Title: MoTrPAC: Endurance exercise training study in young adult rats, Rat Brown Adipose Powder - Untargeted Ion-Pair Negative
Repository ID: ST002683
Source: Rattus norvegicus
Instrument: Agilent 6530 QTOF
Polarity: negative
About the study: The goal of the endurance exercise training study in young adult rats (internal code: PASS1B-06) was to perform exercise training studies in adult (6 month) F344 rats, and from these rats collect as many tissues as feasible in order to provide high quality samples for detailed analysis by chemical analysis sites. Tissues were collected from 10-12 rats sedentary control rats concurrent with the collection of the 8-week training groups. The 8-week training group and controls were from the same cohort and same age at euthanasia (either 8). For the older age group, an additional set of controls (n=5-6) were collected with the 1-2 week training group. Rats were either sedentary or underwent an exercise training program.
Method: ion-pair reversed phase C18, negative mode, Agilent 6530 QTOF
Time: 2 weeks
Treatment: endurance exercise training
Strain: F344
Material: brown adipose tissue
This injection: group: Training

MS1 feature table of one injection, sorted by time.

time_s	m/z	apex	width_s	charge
599	673.968	2.5e3	8	1
599	802.017	2.3e3	5	-
599	695.952	2.1e3	7	-
600	191.020	7.0e3	8	-
600	640.032	3.5e3	5	1
600	609.129	3.1e3	13	1
601	805.145	5.2e3	6	1
603	1089.187	3.5e3	5	1
604	706.122	2.8e3	6	1
606	916.214	1.0e4	6	1
606	493.108	6.4e3	6	1
606	938.195	3.1e3	6	1
606	702.937	2.1e3	32	-
608	803.839	3.4e3	13	1
609	141.017	3.6e3	30	-
609	871.229	2.5e3	7	1
611	942.248	9.7e3	6	1
611	455.098	6.6e3	5	-
611	338.989	3.9e3	6	-
611	399.100	3.2e3	6	-
612	124.985	5.4e3	23	-
618	225.927	3.7e3	22	-
620	443.251	2.6e3	5	1
620	395.882	2.2e3	30	-
621	326.194	3.7e3	27	-
621	143.991	2.4e3	26	-
623	345.135	6.7e3	6	-
625	303.084	5.4e3	5	1
625	543.966	2.5e3	29	-
625	285.073	2.2e3	6	-
626	521.984	1.0e4	41	1
626	325.066	2.9e3	4	-
626	481.978	2.2e3	16	-
629	493.108	2.2e3	5	-
630	741.808	2.3e3	9	-
631	571.854	4.1e3	9	-
631	161.914	2.9e3	17	-
631	462.066	2.6e3	6	-
632	600.066	7.7e3	6	1
632	798.235	6.1e3	6	1
632	486.877	5.5e3	10	-
632	896.093	4.9e3	6	-
632	401.898	4.4e3	10	-
632	316.921	4.2e3	28	-
632	883.214	3.7e3	6	1
632	130.945	3.3e3	8	-
632	770.021	2.7e3	6	-
633	874.111	4.5e3	6	1
633	509.141	4.3e3	6	-
633	512.114	4.1e3	6	-
633	685.044	3.8e3	6	1
633	1003.052	3.1e3	6	-
633	656.832	2.8e3	10	-
633	1081.381	2.7e3	4	-
633	594.050	2.7e3	5	-
633	231.943	2.6e3	13	-
633	443.064	2.5e3	5	-
635	634.930	9.1e3	9	1
635	719.907	7.8e3	9	1
635	804.884	6.1e3	10	1
635	889.862	3.2e3	11	1
635	589.921	2.7e3	9	-
635	974.839	2.3e3	11	-
635	1100.910	2.3e3	8	-
635	713.893	2.2e3	9	1
635	1122.897	2.1e3	9	-
636	347.150	6.7e3	5	1
636	443.126	6.0e3	4	-
636	697.925	3.6e3	10	-
636	1078.930	2.9e3	11	1
636	628.930	2.7e3	20	-
637	877.923	5.7e3	6	1
637	962.904	2.6e3	6	1
637	871.908	2.3e3	6	-
638	792.946	1.0e4	6	1
638	1129.986	9.9e3	5	1
638	1151.968	7.3e3	6	1
638	1173.950	5.3e3	5	-
638	782.134	4.5e3	6	1
638	679.969	4.1e3	5	-
638	786.928	2.7e3	5	-
638	1195.933	2.6e3	7	-
638	1084.979	2.3e3	5	-
638	1145.968	2.1e3	5	-
639	1159.061	1.0e4	4	1
639	1086.022	8.2e3	6	1
639	878.079	4.2e3	5	-
639	963.055	2.4e3	5	-
640	771.119	9.2e3	5	1
640	793.102	8.0e3	5	1
640	621.915	2.5e3	8	-
643	495.102	9.5e3	6	2
643	976.087	7.7e3	8	1
643	1035.173	5.7e3	8	1
643	885.092	3.5e3	6	1
643	828.114	3.4e3	5	-
643	593.021	2.4e3	6	-
644	1057.155	2.3e3	7	1
644	904.106	2.2e3	6	1
644	970.069	2.2e3	6	-
